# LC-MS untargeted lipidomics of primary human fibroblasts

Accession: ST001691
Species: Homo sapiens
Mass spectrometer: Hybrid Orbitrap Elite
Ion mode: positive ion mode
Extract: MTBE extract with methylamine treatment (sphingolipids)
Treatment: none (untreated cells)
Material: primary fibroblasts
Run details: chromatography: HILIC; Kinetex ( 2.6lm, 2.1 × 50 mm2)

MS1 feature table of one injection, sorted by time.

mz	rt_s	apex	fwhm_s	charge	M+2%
349.285	166	5.5e3	10	-	-
380.327	166	5.3e3	21	-	-
253.180	166	5.1e3	12	-	-
547.399	166	4.9e3	7	-	-
417.301	166	4.6e3	7	-	-
213.160	167	1.3e4	8	-	-
284.233	167	1.2e4	7	-	-
373.306	167	1.1e4	11	-	-
717.061	167	9.7e3	4	-	-
709.073	167	9.5e3	3	-	-
395.363	167	8.2e3	16	-	-
384.366	167	7.9e3	12	-	-
327.253	167	7.0e3	17	-	-
301.141	167	6.2e3	16	-	-
363.253	167	5.6e3	30	-	-
620.488	167	5.4e3	16	-	-
713.067	167	2.1e4	5	-	-
711.070	167	1.7e4	4	-	-
231.170	167	1.5e4	7	-	-
337.249	167	9.2e3	18	-	-
599.252	167	8.1e3	9	-	-
405.263	167	7.5e3	19	-	-
227.175	167	7.3e3	14	-	-
417.377	167	5.7e3	8	-	-
738.055	167	4.9e3	3	-	-
281.211	167	4.4e3	7	-	-
287.208	168	2.0e4	7	-	-
432.332	168	5.7e3	12	-	-
572.378	168	4.2e3	7	-	-
742.421	169	2.2e4	4	1	-
714.390	169	1.4e4	4	1	-
396.314	169	1.1e4	33	-	-
713.369	169	7.0e3	4	-	-
539.439	169	5.5e3	7	-	-
371.290	170	2.8e4	12	1	-
416.301	170	1.1e4	49	-	-
353.252	170	1.1e4	43	-	-
341.269	170	5.7e3	16	-	-
668.473	170	5.3e3	7	-	-
628.499	170	5.2e3	8	-	-
388.269	170	4.9e3	18	-	-
358.332	170	4.9e3	8	-	-
504.353	170	4.4e3	7	-	-
500.358	171	1.5e4	54	-	-
268.202	171	1.4e4	5	-	-
514.410	171	1.3e4	32	1	-
360.362	171	8.6e3	23	-	-
654.458	171	6.5e3	13	-	-
670.453	171	6.4e3	12	-	-
526.373	171	6.2e3	14	-	-
825.774	171	5.7e3	4	-	-
684.468	171	5.7e3	16	-	-
334.222	171	5.6e3	6	-	-
515.377	171	5.4e3	6	-	-
822.755	171	4.0e3	6	-	-
269.205	171	2.7e4	3	-	-
556.420	171	1.4e4	53	-	-
422.290	171	1.3e4	24	-	-
356.299	171	9.7e3	7	-	-
273.167	171	9.4e3	12	-	-
570.400	171	9.2e3	81	-	-
442.389	171	8.0e3	36	-	-
370.314	171	7.5e3	7	-	-
569.343	171	7.3e3	7	-	-
640.442	171	6.5e3	15	-	-
600.410	171	6.3e3	40	-	-
389.269	171	6.3e3	25	-	-
332.139	171	5.8e3	19	-	-
546.400	171	5.5e3	12	-	-
776.574	171	5.5e3	12	-	-
291.243	171	5.0e3	7	-	-
1146.333	171	3.9e3	4	-	-
630.479	172	2.3e4	7	1	-
384.347	172	1.3e4	16	-	-
584.415	172	1.1e4	33	-	-
654.494	172	6.8e3	11	-	-
543.408	172	6.0e3	6	-	-
656.473	172	5.0e3	6	-	-
444.368	173	1.5e4	20	-	-
430.352	173	1.4e4	68	-	-
307.238	173	1.4e4	10	-	-
525.423	173	1.0e4	5	-	-
640.478	173	8.3e3	16	-	-
456.332	173	7.7e3	34	-	-
558.400	173	7.5e3	28	-	-
556.457	173	7.2e3	7	-	-
237.233	173	6.9e3	17	-	-
323.258	173	5.8e3	19	-	-
473.366	173	5.5e3	16	-	-
495.815	173	5.2e3	3	-	-
501.398	173	5.0e3	6	-	-
490.337	173	5.0e3	10	-	-
352.306	173	4.8e3	8	-	-
560.379	173	4.8e3	12	-	-
332.331	174	2.3e4	8	1	-
458.384	174	1.3e4	38	-	-
1032.814	174	8.7e3	5	-	-
270.316	174	7.5e3	10	-	-
598.468	174	7.4e3	32	-	-
526.446	174	6.0e3	6	-	-
